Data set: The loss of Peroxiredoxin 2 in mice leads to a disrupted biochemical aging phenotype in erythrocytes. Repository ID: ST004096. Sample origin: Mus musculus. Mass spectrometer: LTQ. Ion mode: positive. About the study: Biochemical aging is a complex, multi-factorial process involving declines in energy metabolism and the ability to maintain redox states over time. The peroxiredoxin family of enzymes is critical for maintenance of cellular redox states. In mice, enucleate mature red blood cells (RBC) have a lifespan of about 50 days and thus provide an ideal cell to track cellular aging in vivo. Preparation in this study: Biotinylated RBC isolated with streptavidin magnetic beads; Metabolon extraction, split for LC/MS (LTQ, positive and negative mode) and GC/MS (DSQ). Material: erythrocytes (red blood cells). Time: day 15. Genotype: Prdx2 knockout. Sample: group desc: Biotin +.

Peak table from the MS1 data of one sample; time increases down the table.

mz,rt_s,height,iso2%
163.1,84,2.2e4,-
330.0,84,1.2e4,-
328.1,84,1.2e4,-
287.0,84,9.1e3,-
453.2,84,8.0e3,-
205.1,85,3.7e4,-
218.1,85,3.0e4,-
394.4,85,1.9e4,-
232.0,85,1.6e4,-
351.1,85,8.1e3,-
583.8,85,7.3e3,-
250.1,85,7.2e3,-
233.2,86,1.3e4,-
322.1,86,3.6e4,-
114.1,86,3.5e4,-
118.2,86,1.2e4,-
313.0,86,1.2e4,-
278.2,86,7.5e3,-
268.1,87,3.9e4,-
200.1,87,1.7e4,-
259.9,87,8.4e3,-
526.9,87,7.2e3,-
411.0,87,7.3e3,-
166.1,88,3.7e4,-
164.0,88,3.4e4,-
134.2,88,1.3e4,-
161.1,88,1.1e4,-
121.1,89,4.2e4,-
193.1,89,9.9e3,-
256.1,89,8.7e3,-
228.1,89,7.4e3,-
366.1,89,1.4e4,-
236.1,89,9.0e3,-
237.1,89,9.0e3,-
528.1,90,2.7e4,-
589.9,90,2.2e4,-
272.0,90,1.6e4,-
401.3,90,1.2e4,-
501.7,90,8.9e3,-
351.0,90,7.6e3,-
537.0,90,7.5e3,-
528.8,90,4.5e4,-
241.0,90,4.0e4,-
157.1,90,3.8e4,-
281.1,90,2.1e4,-
285.1,90,1.7e4,-
364.2,90,1.5e4,-
502.5,90,1.1e4,-
264.2,90,1.0e4,-
259.1,90,9.8e3,-
666.1,90,9.7e3,-
398.1,90,8.9e3,-
315.1,90,8.4e3,-
321.0,90,7.5e3,-
316.1,90,7.1e3,-
267.2,91,1.5e4,-
302.9,91,1.5e4,-
368.1,91,9.4e3,-
421.6,91,7.7e3,-
458.0,91,7.4e3,-
446.9,91,7.1e3,-
266.1,91,3.4e4,-
283.1,91,1.5e4,-
412.8,91,1.3e4,-
322.1,91,7.6e3,-
262.1,91,1.5e4,-
302.2,91,8.7e3,-
288.9,91,7.8e3,-
336.1,92,7.4e3,-
125.2,93,1.3e4,-
428.1,93,7.0e3,-
444.2,93,8.5e3,-
394.4,94,1.2e4,-
466.1,95,6.1e4,-
159.1,96,1.8e4,-
411.1,96,1.0e4,-
205.1,97,2.9e4,-
323.2,98,2.3e4,-
645.2,98,1.3e4,-
221.1,98,7.6e3,-
336.9,99,2.6e4,10
302.2,99,1.0e4,-
187.1,99,4.3e4,-
410.4,99,7.2e3,-
352.1,99,1.6e4,-
411.5,99,8.7e3,-
383.4,100,7.6e3,-
287.0,101,7.6e3,-
134.2,102,2.5e4,-
461.1,103,9.8e3,-
391.0,103,1.2e4,-
240.1,104,2.5e4,-
118.1,104,1.2e4,-
491.1,105,9.5e3,-
201.0,108,1.7e4,-
375.9,108,9.2e3,-
394.4,108,1.6e4,-
230.1,108,7.2e3,-
121.1,110,5.4e4,-
185.2,110,5.3e4,-
211.0,110,1.8e4,-
302.2,110,3.4e4,-
410.8,110,7.7e3,-
368.2,111,4.2e4,-
243.3,111,3.9e4,-
280.0,111,3.0e4,-
308.0,111,2.7e4,-
452.0,111,2.1e4,-
380.2,111,1.9e4,-
683.9,111,9.2e3,-
568.0,111,2.5e4,-
305.0,111,2.3e4,-
342.0,111,1.3e4,-
344.0,111,1.3e4,-
411.8,111,9.8e3,-
374.2,111,8.0e3,-
330.0,112,3.5e4,11
446.0,112,1.8e4,-
273.0,112,1.3e4,-
419.2,112,8.7e3,-
432.1,113,1.1e4,-
101.2,113,1.6e4,-
225.1,113,1.6e4,-
380.2,114,2.0e4,-
138.2,114,1.4e4,-
119.1,115,1.3e4,-
475.1,116,1.1e4,23
259.1,116,7.8e3,-
160.1,117,1.8e4,-
436.1,117,2.1e4,11
217.1,118,4.4e4,-
126.2,118,1.3e4,-
231.1,119,6.5e4,-
240.0,119,1.5e4,-
245.1,119,1.4e4,-
383.5,119,7.1e3,-
316.2,121,4.5e4,9
421.9,121,8.0e3,-
278.3,122,1.1e4,-
242.1,123,2.0e4,-
329.2,123,1.5e4,-
445.1,124,2.9e4,9
391.0,124,1.4e4,-
295.9,124,8.4e3,-
208.1,124,1.3e4,-
206.1,125,1.5e4,-
229.0,126,2.7e4,-
228.1,126,1.3e4,-
278.3,127,1.0e4,-
392.1,127,8.2e3,-
411.0,127,1.4e4,-
280.0,128,3.4e4,-
284.1,128,1.0e4,-
533.1,128,9.3e3,-
402.3,128,7.7e3,-
121.1,129,5.6e4,-
129.2,130,5.3e4,-
146.1,130,3.6e4,-
411.7,130,9.0e3,-
300.2,131,3.1e4,-
188.0,131,1.7e4,-
300.9,131,1.2e4,-
599.4,131,1.1e4,-
232.1,133,3.9e4,-
308.9,133,1.8e4,-
322.1,133,1.0e4,-
310.0,133,9.4e3,-
380.0,133,8.3e3,-
382.7,133,8.0e3,-
319.1,133,7.5e3,-
269.9,133,2.1e4,-
603.6,133,2.0e4,-
312.1,133,1.5e4,-
518.0,133,1.5e4,-
318.1,133,1.5e4,-
340.8,133,1.2e4,-
316.1,133,1.2e4,-
357.8,133,1.2e4,-
440.8,133,1.2e4,-
343.5,133,1.1e4,-
355.0,133,1.1e4,-
691.3,133,1.0e4,-
519.0,133,9.8e3,-
522.0,133,8.9e3,-
604.9,133,7.2e3,-
417.3,133,5.1e4,-
155.1,133,2.7e4,-
411.1,133,1.7e4,-
338.9,133,1.5e4,-
502.8,133,1.2e4,-
385.2,133,1.2e4,-
311.4,133,1.1e4,-
521.0,133,1.0e4,-
360.0,133,8.1e3,-
294.1,134,8.3e3,-
353.6,134,7.5e3,-
298.1,135,5.2e4,-
205.1,135,4.3e4,-
117.1,135,1.6e4,-
144.1,135,1.2e4,-
